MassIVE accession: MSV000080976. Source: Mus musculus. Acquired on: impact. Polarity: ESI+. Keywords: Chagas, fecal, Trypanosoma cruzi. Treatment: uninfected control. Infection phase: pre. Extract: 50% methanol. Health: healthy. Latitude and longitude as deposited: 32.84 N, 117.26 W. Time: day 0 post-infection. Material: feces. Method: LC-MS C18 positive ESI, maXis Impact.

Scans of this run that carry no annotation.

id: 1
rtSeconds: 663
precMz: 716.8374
• 716.827 → 100,
• 714.986 → 9,
• 714.741 → 15,
• 714.488 → 28,
• 714.232 → 27,
• 713.984 → 14,
• 709.477 → 9,
• 679.462 → 8,
• 651.431 → 8,
• 621.421 → 6,
• 563.377 → 6,
• 535.345 → 6,
• 511.344 → 6,
• 505.333 → 6,
• 496.332 → 8,
• 482.316 → 8,
• 467.311 → 8,
• 453.294 → 9,
• 447.296 → 11,
• 424.277 → 7,
• 419.261 → 6,
• 409.270 → 8,
• 395.251 → 7,
• 389.251 → 7,
• 380.246 → 6,
• 175.136 → 8,
• 117.094 → 12,
• 99.084 → 7

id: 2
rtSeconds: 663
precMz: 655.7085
• 652.700 → 25,
• 652.449 → 60,
• 652.199 → 100,
• 621.418 → 45,
• 607.406 → 27,
• 554.384 → 31,
• 540.350 → 26,
• 533.345 → 26,
• 525.352 → 33,
• 505.324 → 31,
• 504.330 → 36,
• 496.832 → 25,
• 496.331 → 54,
• 475.305 → 48,
• 467.813 → 32,
• 467.315 → 49,
• 453.293 → 34,
• 447.299 → 60,
• 446.289 → 26,
• 409.270 → 58,
• 402.261 → 32,
• 389.256 → 38,
• 226.953 → 50,
• 216.925 → 51,
• 186.129 → 34,
• 175.137 → 41,
• 133.089 → 28,
• 115.080 → 29

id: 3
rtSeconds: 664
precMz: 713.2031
• 710.736 → 35,
• 710.486 → 100,
• 710.240 → 72,
• 709.984 → 48,
• 709.473 → 44,
• 679.462 → 59,
• 621.419 → 54,
• 563.375 → 72,
• 525.350 → 39,
• 511.334 → 66,
• 505.334 → 42,
• 496.330 → 46,
• 482.316 → 60,
• 477.306 → 42,
• 467.311 → 57,
• 447.291 → 64,
• 438.286 → 49,
• 424.276 → 45,
• 419.266 → 36,
• 409.271 → 51,
• 395.251 → 34,
• 389.251 → 40,
• 380.251 → 36,
• 233.177 → 60,
• 175.137 → 67,
• 157.126 → 41,
• 117.095 → 75,
• 99.084 → 40

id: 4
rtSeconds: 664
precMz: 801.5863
• 795.548 → 99,
• 779.871 → 46,
• 737.505 → 67,
• 679.464 → 64,
• 621.419 → 55,
• 612.918 → 42,
• 612.412 → 41,
• 563.377 → 48,
• 554.876 → 40,
• 554.372 → 67,
• 525.854 → 51,
• 525.358 → 70,
• 505.335 → 70,
• 496.840 → 39,
• 496.335 → 100,
• 467.308 → 85,
• 447.294 → 79,
• 438.290 → 82,
• 409.273 → 70,
• 389.251 → 64,
• 380.249 → 44,
• 233.181 → 55,
• 226.955 → 41,
• 186.125 → 97,
• 175.136 → 73,
• 157.125 → 47,
• 117.095 → 98,
• 115.080 → 64

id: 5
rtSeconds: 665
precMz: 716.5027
• 716.492 → 100,
• 714.983 → 8,
• 714.739 → 11,
• 714.488 → 15,
• 714.238 → 23,
• 713.989 → 12,
• 679.463 → 5,
• 621.417 → 4,
• 593.387 → 4,
• 563.380 → 5,
• 540.361 → 4,
• 511.839 → 4,
• 511.335 → 4,
• 505.335 → 5,
• 496.333 → 4,
• 482.319 → 4,
• 477.308 → 5,
• 467.310 → 4,
• 453.295 → 4,
• 447.295 → 5,
• 438.291 → 5,
• 424.276 → 6,
• 419.266 → 6,
• 395.252 → 4,
• 389.252 → 4,
• 175.138 → 5,
• 117.095 → 6,
• 115.080 → 4

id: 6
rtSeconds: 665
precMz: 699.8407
• 697.145 → 40,
• 679.465 → 42,
• 621.419 → 52,
• 607.403 → 45,
• 547.366 → 46,
• 518.351 → 46,
• 497.331 → 40,
• 496.336 → 37,
• 489.822 → 36,
• 489.325 → 40,
• 467.312 → 73,
• 460.308 → 45,
• 447.294 → 86,
• 446.292 → 37,
• 438.291 → 65,
• 433.280 → 64,
• 431.282 → 57,
• 409.271 → 67,
• 402.263 → 56,
• 389.251 → 36,
• 380.252 → 66,
• 233.177 → 79,
• 226.954 → 64,
• 175.137 → 92,
• 157.125 → 48,
• 117.094 → 100,
• 115.080 → 43,
• 99.085 → 61

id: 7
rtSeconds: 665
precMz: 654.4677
• 652.699 → 8,
• 652.450 → 18,
• 652.202 → 47,
• 651.950 → 82,
• 651.702 → 100,
• 651.448 → 71,
• 621.424 → 14,
• 613.418 → 6,
• 563.380 → 9,
• 554.379 → 9,
• 526.343 → 6,
• 525.859 → 7,
• 505.333 → 8,
• 504.330 → 10,
• 475.311 → 9,
• 467.315 → 7,
• 447.293 → 8,
• 438.793 → 8,
• 438.287 → 6,
• 402.258 → 8,
• 226.957 → 10,
• 216.925 → 8,
• 186.127 → 6,
• 117.093 → 10,
• 115.079 → 9,
• 108.090 → 9,
• 99.085 → 7,
• 87.047 → 9

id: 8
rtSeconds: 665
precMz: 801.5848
• 796.551 → 45,
• 795.549 → 62,
• 780.194 → 47,
• 779.870 → 49,
• 779.536 → 50,
• 737.508 → 58,
• 679.462 → 68,
• 641.438 → 60,
• 621.422 → 60,
• 583.897 → 43,
• 563.380 → 42,
• 554.375 → 76,
• 525.857 → 45,
• 525.352 → 86,
• 496.838 → 54,
• 496.335 → 100,
• 467.315 → 74,
• 447.298 → 66,
• 438.292 → 94,
• 409.264 → 68,
• 389.254 → 58,
• 380.248 → 63,
• 233.179 → 52,
• 186.127 → 50,
• 175.136 → 71,
• 157.125 → 47,
• 117.095 → 85,
• 115.080 → 65

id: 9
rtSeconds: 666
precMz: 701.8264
• 701.818 → 100,
• 699.982 → 8,
• 699.730 → 8,
• 699.480 → 17,
• 699.230 → 18,
• 698.979 → 16,
• 698.456 → 9,
• 679.462 → 6,
• 621.418 → 5,
• 607.402 → 5,
• 525.354 → 6,
• 518.344 → 7,
• 505.334 → 7,
• 496.333 → 5,
• 489.321 → 8,
• 467.313 → 6,
• 460.308 → 6,
• 447.294 → 8,
• 438.293 → 7,
• 431.282 → 7,
• 402.263 → 6,
• 389.252 → 6,
• 380.249 → 5,
• 373.247 → 7,
• 226.955 → 5,
• 175.136 → 6,
• 117.095 → 10,
• 99.085 → 5

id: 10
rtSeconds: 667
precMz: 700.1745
• 698.457 → 100,
• 680.469 → 30,
• 679.461 → 45,
• 665.444 → 37,
• 621.420 → 50,
• 607.398 → 37,
• 563.374 → 53,
• 549.361 → 32,
• 547.362 → 30,
• 525.348 → 30,
• 496.333 → 34,
• 491.322 → 35,
• 460.303 → 38,
• 447.297 → 79,
• 438.292 → 50,
• 433.278 → 50,
• 431.789 → 39,
• 431.285 → 41,
• 409.268 → 38,
• 389.256 → 47,
• 380.251 → 31,
• 375.236 → 31,
• 233.176 → 38,
• 226.954 → 30,
• 175.137 → 35,
• 157.126 → 33,
• 117.096 → 75,
• 108.091 → 49

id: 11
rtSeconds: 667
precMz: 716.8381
• 716.830 → 100,
• 715.001 → 10,
• 714.740 → 27,
• 714.485 → 35,
• 714.240 → 37,
• 713.984 → 27,
• 679.462 → 6,
• 621.422 → 6,
• 563.383 → 6,
• 540.357 → 6,
• 518.345 → 7,
• 505.341 → 7,
• 496.334 → 7,
• 489.326 → 7,
• 482.317 → 7,
• 467.315 → 6,
• 447.292 → 10,
• 438.289 → 7,
• 424.277 → 8,
• 419.263 → 7,
• 389.253 → 8,
• 380.250 → 7,
• 233.178 → 8,
• 186.128 → 8,
• 175.135 → 7,
• 157.126 → 7,
• 117.095 → 12,
• 99.085 → 7

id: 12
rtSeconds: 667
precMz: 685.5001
• 683.141 → 48,
• 682.809 → 59,
• 682.470 → 100,
• 682.216 → 40,
• 682.135 → 57,
• 679.467 → 59,
• 667.461 → 30,
• 621.419 → 46,
• 564.388 → 33,
• 563.381 → 62,
• 554.387 → 34,
• 525.351 → 40,
• 505.338 → 85,
• 496.835 → 39,
• 467.314 → 41,
• 447.293 → 41,
• 438.290 → 65,
• 409.776 → 36,
• 409.270 → 45,
• 389.251 → 35,
• 380.249 → 60,
• 351.231 → 33,
• 233.182 → 44,
• 215.150 → 32,
• 175.136 → 37,
• 117.096 → 93,
• 115.079 → 31,
• 87.048 → 47

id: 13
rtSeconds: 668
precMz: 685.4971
• 683.477 → 25,
• 682.466 → 70,
• 682.208 → 28,
• 682.140 → 25,
• 679.466 → 55,
• 621.425 → 60,
• 563.380 → 52,
• 554.372 → 57,
• 525.858 → 25,
• 525.352 → 45,
• 506.341 → 27,
• 505.338 → 54,
• 496.840 → 35,
• 496.336 → 50,
• 467.810 → 29,
• 467.314 → 67,
• 447.296 → 100,
• 438.796 → 35,
• 438.294 → 47,
• 409.770 → 25,
• 409.271 → 41,
• 389.253 → 51,
• 380.248 → 25,
• 233.179 → 28,
• 186.129 → 33,
• 175.137 → 41,
• 117.095 → 72,
• 87.049 → 53

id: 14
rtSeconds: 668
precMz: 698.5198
• 696.968 → 67,
• 696.714 → 82,
• 696.464 → 73,
• 679.464 → 52,
• 665.444 → 59,
• 621.424 → 70,
• 607.410 → 59,
• 549.360 → 52,
• 547.370 → 50,
• 525.360 → 58,
• 518.348 → 72,
• 505.334 → 91,
• 496.833 → 47,
• 491.322 → 61,
• 489.827 → 53,
• 489.326 → 47,
• 467.315 → 80,
• 460.305 → 100,
• 447.299 → 79,
• 438.289 → 74,
• 433.283 → 74,
• 431.282 → 53,
• 409.271 → 79,
• 389.253 → 80,
• 380.249 → 53,
• 233.179 → 46,
• 175.136 → 76,
• 117.095 → 97

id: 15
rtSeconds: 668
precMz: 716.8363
• 716.830 → 100,
• 715.239 → 11,
• 714.989 → 15,
• 714.736 → 38,
• 714.490 → 62,
• 714.238 → 60,
• 713.987 → 28,
• 703.481 → 6,
• 679.469 → 11,
• 651.434 → 6,
• 540.360 → 6,
• 525.353 → 6,
• 505.343 → 9,
• 496.332 → 9,
• 489.329 → 7,
• 482.321 → 7,
• 477.297 → 7,
• 467.306 → 10,
• 460.805 → 7,
• 453.294 → 11,
• 447.290 → 9,
• 424.273 → 11,
• 409.270 → 10,
• 395.254 → 7,
• 389.257 → 7,
• 233.176 → 6,
• 175.137 → 9,
• 117.095 → 9

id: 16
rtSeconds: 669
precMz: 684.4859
• 682.470 → 46,
• 682.206 → 37,
• 682.141 → 59,
• 681.471 → 83,
• 680.967 → 90,
• 679.462 → 79,
• 621.419 → 58,
• 563.373 → 56,
• 554.378 → 54,
• 525.352 → 56,
• 505.334 → 65,
• 496.330 → 65,
• 467.314 → 93,
• 447.293 → 86,
• 438.290 → 37,
• 409.775 → 58,
• 409.270 → 77,
• 389.253 → 65,
• 380.248 → 61,
• 371.246 → 33,
• 351.225 → 36,
• 331.212 → 43,
• 313.197 → 35,
• 233.176 → 62,
• 175.137 → 57,
• 157.105 → 40,
• 117.096 → 100,
• 87.049 → 41

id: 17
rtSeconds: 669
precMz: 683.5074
• 681.469 → 43,
• 681.217 → 100,
• 680.972 → 87,
• 680.719 → 85,
• 680.472 → 72,
• 679.465 → 81,
• 621.422 → 44,
• 563.379 → 55,
• 554.378 → 35,
• 525.858 → 27,
• 525.358 → 42,
• 505.335 → 59,
• 496.331 → 40,
• 467.815 → 34,
• 467.307 → 43,
• 447.294 → 66,
• 438.290 → 55,
• 409.772 → 39,
• 409.269 → 57,
• 389.254 → 58,
• 380.252 → 31,
• 351.227 → 36,
• 313.202 → 31,
• 233.178 → 38,
• 186.127 → 28,
• 175.135 → 44,
• 117.095 → 54,
• 87.050 → 53

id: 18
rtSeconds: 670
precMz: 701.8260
• 701.816 → 100,
• 699.735 → 6,
• 699.479 → 11,
• 699.231 → 10,
• 698.968 → 7,
• 679.466 → 5,
• 665.445 → 5,
• 621.426 → 7,
• 607.409 → 6,
• 563.376 → 6,
• 549.362 → 4,
• 505.339 → 4,
• 496.332 → 4,
• 467.316 → 7,
• 460.304 → 5,
• 447.295 → 8,
• 438.289 → 7,
• 433.277 → 6,
• 431.284 → 6,
• 409.273 → 7,
• 402.262 → 7,
• 389.252 → 7,
• 375.239 → 5,
• 373.243 → 4,
• 175.137 → 7,
• 157.126 → 5,
• 117.095 → 7,
• 99.085 → 4

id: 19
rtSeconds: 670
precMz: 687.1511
• 687.141 → 100,
• 685.462 → 4,
• 679.460 → 11,
• 621.421 → 8,
• 583.398 → 4,
• 563.379 → 7,
• 554.373 → 4,
• 525.853 → 4,
• 525.354 → 6,
• 505.336 → 8,
• 496.833 → 5,
• 496.333 → 8,
• 467.816 → 4,
• 467.311 → 8,
• 447.295 → 12,
• 438.791 → 4,
• 438.290 → 11,
• 409.274 → 10,
• 389.255 → 8,
• 380.754 → 4,
• 380.250 → 7,
• 371.247 → 5,
• 313.203 → 5,
• 186.128 → 6,
• 175.135 → 4,
• 117.095 → 8,
• 99.084 → 4,
• 87.049 → 3

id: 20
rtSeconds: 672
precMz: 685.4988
• 680.466 → 30,
• 679.462 → 100,
• 621.419 → 75,
• 563.378 → 77,
• 554.368 → 43,
• 525.351 → 43,
• 505.337 → 73,
• 496.830 → 32,
• 496.329 → 50,
• 467.810 → 31,
• 467.308 → 69,
• 448.298 → 38,
• 447.295 → 97,
• 438.792 → 39,
• 438.290 → 71,
• 409.770 → 33,
• 409.269 → 63,
• 389.252 → 66,
• 380.247 → 59,
• 371.240 → 38,
• 331.209 → 39,
• 233.176 → 51,
• 186.126 → 32,
• 175.136 → 58,
• 157.123 → 29,
• 117.095 → 86,
• 99.085 → 36,
• 87.049 → 55

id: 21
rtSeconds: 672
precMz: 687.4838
• 685.960 → 52,
• 685.703 → 66,
• 685.456 → 55,
• 680.465 → 43,
• 679.464 → 91,
• 621.419 → 63,
• 563.379 → 72,
• 554.372 → 37,
• 525.348 → 50,
• 505.337 → 56,
• 496.329 → 58,
• 467.812 → 54,
• 467.311 → 95,
• 447.293 → 93,
• 438.289 → 97,
• 409.771 → 51,
• 409.267 → 100,
• 389.253 → 74,
• 380.248 → 51,
• 371.245 → 43,
• 331.209 → 41,
• 313.198 → 45,
• 233.178 → 46,
• 186.125 → 43,
• 175.136 → 55,
• 157.124 → 47,
• 157.107 → 38,
• 117.095 → 70

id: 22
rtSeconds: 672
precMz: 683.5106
• 681.463 → 37,
• 681.216 → 52,
• 680.967 → 53,
• 680.720 → 68,
• 680.467 → 69,
• 679.460 → 79,
• 621.422 → 84,
• 563.377 → 61,
• 554.370 → 39,
• 525.353 → 73,
• 505.335 → 100,
• 496.831 → 45,
• 496.331 → 52,
• 467.811 → 36,
• 467.310 → 76,
• 447.294 → 82,
• 438.792 → 40,
• 438.289 → 71,
• 409.270 → 76,
• 389.252 → 75,
• 380.248 → 54,
• 313.201 → 34,
• 233.174 → 32,
• 175.136 → 63,
• 157.126 → 41,
• 157.106 → 37,
• 117.095 → 61,
• 87.049 → 37

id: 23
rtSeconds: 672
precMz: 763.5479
• 762.015 → 76,
• 761.767 → 57,
• 761.515 → 62,
• 739.484 → 37,
• 737.505 → 43,
• 679.468 → 49,
• 563.373 → 60,
• 555.366 → 39,
• 526.345 → 50,
• 505.334 → 58,
• 497.318 → 74,
• 468.804 → 43,
• 467.809 → 50,
• 467.310 → 55,
• 447.296 → 40,
• 439.279 → 64,
• 438.290 → 47,
• 410.264 → 47,
• 409.772 → 43,
• 389.250 → 40,
• 381.239 → 49,
• 233.182 → 36,
• 226.956 → 40,
• 186.126 → 38,
• 175.136 → 83,
• 157.126 → 40,
• 117.094 → 100,
• 115.079 → 81

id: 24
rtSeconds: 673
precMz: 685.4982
• 680.462 → 31,
• 679.457 → 82,
• 622.419 → 33,
• 621.418 → 88,
• 563.375 → 78,
• 554.373 → 31,
• 525.350 → 44,
• 506.339 → 29,
• 505.332 → 89,
• 496.330 → 58,
• 467.812 → 38,
• 467.309 → 61,
• 447.291 → 100,
• 438.792 → 32,
• 438.288 → 67,
• 409.768 → 34,
• 409.266 → 85,
• 389.250 → 75,
• 380.247 → 60,
• 371.239 → 28,
• 331.209 → 28,
• 313.200 → 29,
• 186.126 → 34,
• 175.134 → 61,
• 157.124 → 27,
• 117.094 → 53,
• 99.084 → 32,
• 87.048 → 47

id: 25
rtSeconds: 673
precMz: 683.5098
• 681.462 → 69,
• 681.214 → 77,
• 680.962 → 60,
• 680.710 → 39,
• 680.463 → 78,
• 679.457 → 92,
• 622.420 → 36,
• 621.417 → 77,
• 563.372 → 82,
• 525.348 → 38,
• 505.331 → 91,
• 496.831 → 39,
• 496.328 → 75,
• 467.307 → 80,
• 447.293 → 100,
• 438.789 → 40,
• 438.291 → 82,
• 409.770 → 36,
• 409.266 → 90,
• 389.250 → 88,
• 380.244 → 46,
• 371.239 → 37,
• 331.209 → 38,
• 233.175 → 39,
• 186.127 → 36,
• 175.136 → 43,
• 117.094 → 71,
• 87.047 → 43

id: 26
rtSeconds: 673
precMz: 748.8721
• 747.253 → 62,
• 747.004 → 67,
• 746.758 → 78,
• 746.509 → 57,
• 737.502 → 53,
• 679.456 → 53,
• 637.414 → 38,
• 563.373 → 50,
• 533.352 → 54,
• 525.347 → 32,
• 505.333 → 49,
• 504.328 → 44,
• 475.309 → 47,
• 467.311 → 38,
• 463.294 → 37,
• 447.291 → 63,
• 446.284 → 62,
• 424.272 → 34,
• 419.263 → 34,
• 405.244 → 39,
• 389.243 → 67,
• 313.203 → 34,
• 233.176 → 38,
• 186.128 → 40,
• 175.136 → 45,
• 117.094 → 100,
• 99.084 → 48,
• 87.047 → 51

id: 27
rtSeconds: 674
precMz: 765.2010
• 763.514 → 68,
• 762.514 → 77,
• 762.274 → 54,
• 762.005 → 62,
• 737.495 → 66,
• 563.373 → 52,
• 526.337 → 59,
• 507.318 → 65,
• 505.338 → 61,
• 497.309 → 62,
• 496.823 → 50,
• 468.804 → 49,
• 468.299 → 85,
• 467.301 → 48,
• 447.288 → 55,
• 439.278 → 79,
• 438.792 → 47,
• 410.257 → 74,
• 409.268 → 67,
• 389.250 → 56,
• 380.249 → 55,
• 371.244 → 48,
• 313.200 → 48,
• 175.134 → 100,
• 157.106 → 48,
• 117.093 → 63,
• 99.085 → 49,
• 89.064 → 48

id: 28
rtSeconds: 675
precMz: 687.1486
• 685.448 → 48,
• 679.458 → 77,
• 621.416 → 85,
• 583.398 → 29,
• 563.376 → 57,
• 554.374 → 44,
• 525.349 → 47,
• 505.334 → 77,
• 496.832 → 29,
• 496.329 → 71,
• 467.812 → 47,
• 467.309 → 79,
• 447.292 → 100,
• 438.790 → 43,
• 438.289 → 76,
• 409.768 → 33,
• 409.267 → 73,
• 389.251 → 73,
• 380.247 → 59,
• 371.239 → 33,
• 351.226 → 37,
• 313.197 → 31,
• 233.178 → 33,
• 186.127 → 33,
• 175.135 → 47,
• 117.094 → 60,
• 99.085 → 30,
• 87.048 → 34

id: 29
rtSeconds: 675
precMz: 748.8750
• 747.253 → 62,
• 747.003 → 66,
• 746.759 → 82,
• 746.498 → 56,
• 738.502 → 56,
• 737.501 → 66,
• 679.457 → 65,
• 637.412 → 61,
• 621.406 → 54,
• 563.372 → 85,
• 554.876 → 47,
• 505.331 → 47,
• 504.322 → 58,
• 475.301 → 49,
• 467.313 → 58,
• 447.294 → 44,
• 446.285 → 44,
• 438.286 → 50,
• 417.262 → 45,
• 389.252 → 51,
• 380.246 → 42,
• 233.178 → 66,
• 215.145 → 54,
• 186.125 → 49,
• 175.136 → 86,
• 157.124 → 65,
• 117.094 → 100,
• 115.078 → 45

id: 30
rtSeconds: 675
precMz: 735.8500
• 709.468 → 53,
• 687.136 → 63,
• 686.802 → 74,
• 679.458 → 70,
• 651.430 → 71,
• 621.410 → 81,
• 593.378 → 56,
• 563.372 → 74,
• 547.363 → 53,
• 540.358 → 75,
• 511.337 → 56,
• 482.311 → 78,
• 467.311 → 100,
• 453.796 → 52,
• 453.290 → 59,
• 447.292 → 63,
• 438.791 → 74,
• 424.267 → 93,
• 409.264 → 82,
• 395.250 → 57,
• 389.249 → 62,
• 380.244 → 73,
• 226.954 → 86,
• 175.137 → 73,
• 157.126 → 59,
• 157.105 → 74,
• 117.096 → 85,
• 99.085 → 67
